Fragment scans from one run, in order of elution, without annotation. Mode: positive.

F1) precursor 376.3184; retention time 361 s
strong (>30%): 376.3188 217.9318
medium (5-30%): 303.3352 217.9574 198.8263 161.9807 126.1121
weak (<5%): 317.8196 120.0811

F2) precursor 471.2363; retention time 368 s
strong (>30%): 471.2359
medium (5-30%): 217.8914 217.8645 142.9384
weak (<5%): 451.9542 391.2774 347.2540 303.3506 303.3146 103.8961 90.9769 82.9453 80.9482 61.0530

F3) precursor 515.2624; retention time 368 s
strong (>30%): 515.2635
medium (5-30%): 303.3267 142.9388
weak (<5%): 423.5138 319.1332 151.0468 90.0290

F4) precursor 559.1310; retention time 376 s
strong (>30%): 559.1313 74.0970
medium (5-30%): 227.0469 226.9501 218.9191 207.1175 158.9646 121.9838 113.9929 108.0709 90.9770 82.9453

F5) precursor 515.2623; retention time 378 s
strong (>30%): 515.2614
medium (5-30%): 395.3126 267.1731 184.8884 142.9388 135.0315 106.9509

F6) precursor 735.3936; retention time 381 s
strong (>30%): 735.3923
medium (5-30%): 615.4445 218.2641
weak (<5%): 704.2460 570.5530 340.6983 303.3464 303.3124 289.2787 226.9522 142.9392

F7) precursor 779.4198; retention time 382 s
strong (>30%): 779.4178 659.4680
medium (5-30%): 303.3167
weak (<5%): 700.0084 512.1653 212.8357 207.0034 108.9231 91.8965

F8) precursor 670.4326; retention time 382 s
strong (>30%): 218.0938 74.0970
medium (5-30%): 590.4292 303.3250 112.8897 57.0705
weak (<5%): 173.8411 151.9503 59.0910

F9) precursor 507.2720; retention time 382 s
strong (>30%): 507.2700
medium (5-30%): 472.3669 312.8558 303.3355 287.9604

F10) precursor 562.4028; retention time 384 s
strong (>30%): 74.0970
medium (5-30%): 562.4001 336.8697 303.3376 57.0707
weak (<5%): 337.7945 318.8307 277.9926 154.1837 132.1353 60.0081

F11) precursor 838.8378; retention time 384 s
strong (>30%): 226.9511 158.9639 90.9770
medium (5-30%): 430.9105 362.9254 224.8777
weak (<5%): 751.8308

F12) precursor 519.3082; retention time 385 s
strong (>30%): 519.3108 217.7638
medium (5-30%): 303.3306
weak (<5%): 497.9106 480.2997 145.0761

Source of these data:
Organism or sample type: Escherichia coli
Acquired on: Q Exactive HF
Preparation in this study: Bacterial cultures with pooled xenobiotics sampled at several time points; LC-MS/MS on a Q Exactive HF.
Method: Q Exactive HF
Time: time point 5
Dataset: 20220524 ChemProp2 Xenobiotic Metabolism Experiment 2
